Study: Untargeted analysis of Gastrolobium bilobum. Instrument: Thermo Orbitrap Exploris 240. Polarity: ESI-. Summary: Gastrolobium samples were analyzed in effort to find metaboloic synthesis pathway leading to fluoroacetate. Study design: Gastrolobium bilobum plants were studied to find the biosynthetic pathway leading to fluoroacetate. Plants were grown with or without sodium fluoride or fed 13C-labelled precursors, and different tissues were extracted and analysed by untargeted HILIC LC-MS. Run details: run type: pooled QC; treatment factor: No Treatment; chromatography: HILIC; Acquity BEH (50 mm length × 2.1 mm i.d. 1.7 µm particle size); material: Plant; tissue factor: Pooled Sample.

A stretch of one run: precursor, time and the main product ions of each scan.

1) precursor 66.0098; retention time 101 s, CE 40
66.010 999
40.319 153
57.998 139
48.808 133
40.338 131
48.933 125
52.789 116
41.286 108
42.228 107

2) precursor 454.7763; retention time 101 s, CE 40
202.079 999
118.931 542
128.960 301
203.083 258
287.045 56
286.853 45
202.892 42

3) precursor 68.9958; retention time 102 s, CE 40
68.996 999
41.114 203

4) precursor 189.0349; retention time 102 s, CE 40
99.009 999
100.953 534

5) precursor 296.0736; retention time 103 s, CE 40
61.988 999
202.079 663
203.083 103

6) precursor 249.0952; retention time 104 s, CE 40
202.079 999
112.985 160
203.084 140
227.069 97
143.057 78
131.058 77
71.025 62

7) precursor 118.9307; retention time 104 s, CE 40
44.998 999
59.014 806

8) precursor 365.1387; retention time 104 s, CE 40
112.986 999
202.079 881
277.123 174
203.082 158
128.959 157
146.083 103
196.948 66

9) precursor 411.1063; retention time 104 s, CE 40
202.079 999
203.083 136
146.939 135
102.949 117
190.928 82
174.957 61

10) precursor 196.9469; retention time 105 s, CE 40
112.986 999
178.983 767
44.998 489
151.062 351
68.996 137
154.947 125
83.016 89
45.903 84

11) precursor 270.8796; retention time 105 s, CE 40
202.079 999
102.957 292
203.083 185
112.986 57
114.847 47
118.931 46

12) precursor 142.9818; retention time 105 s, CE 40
44.998 999
98.939 197
98.907 166
96.976 84
71.014 61

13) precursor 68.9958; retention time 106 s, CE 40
68.996 999
41.818 162
55.271 138

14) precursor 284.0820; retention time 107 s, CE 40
61.988 999
202.079 872
203.083 146
227.061 94

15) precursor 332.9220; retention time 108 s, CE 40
112.986 999
202.079 936
203.083 158
180.974 107
136.910 50
227.048 44

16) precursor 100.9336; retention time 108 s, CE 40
100.934 999
100.905 120
100.968 90
100.961 27
99.925 27
101.025 23

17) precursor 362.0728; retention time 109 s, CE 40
202.079 999
61.988 676
203.083 181
227.070 63
227.046 48
61.072 44

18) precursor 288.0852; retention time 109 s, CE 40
151.026 999
202.079 698
288.085 276
203.081 115

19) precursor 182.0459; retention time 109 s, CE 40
112.986 999
44.998 871
68.996 372
129.032 332
42.058 306
160.165 290
93.037 259
137.944 255

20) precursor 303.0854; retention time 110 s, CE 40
202.079 999
112.986 493
68.996 246
203.083 149
227.056 120

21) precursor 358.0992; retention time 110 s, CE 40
61.988 999
202.079 375
203.083 64

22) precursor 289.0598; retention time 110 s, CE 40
202.079 999
203.083 235
112.986 157
165.056 86
68.996 67
227.056 51

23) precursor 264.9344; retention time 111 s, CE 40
112.986 999
202.079 989
203.083 163
221.094 113
73.041 88
227.060 57
164.072 52

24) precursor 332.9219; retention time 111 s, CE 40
112.986 999
202.079 624
203.083 90
180.974 85

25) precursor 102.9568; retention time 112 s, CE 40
102.957 999
59.014 440
44.998 382

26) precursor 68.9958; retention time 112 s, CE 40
68.996 999
69.009 162
69.070 105

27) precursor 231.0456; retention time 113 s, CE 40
202.079 999
203.082 179
187.006 58
118.993 57
187.073 54
227.051 46
175.942 40

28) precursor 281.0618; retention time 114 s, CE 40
202.079 999
203.083 121
131.072 41

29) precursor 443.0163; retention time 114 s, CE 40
202.079 999
102.957 221
203.082 109
239.051 105
238.933 79
307.039 77
357.017 65
202.103 55
112.985 55
289.028 53
92.128 42

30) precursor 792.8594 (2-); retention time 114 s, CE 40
248.960 999
384.935 754
316.948 711
452.923 450
180.973 419
520.910 256
202.079 165
588.898 124
656.885 54
724.877 45
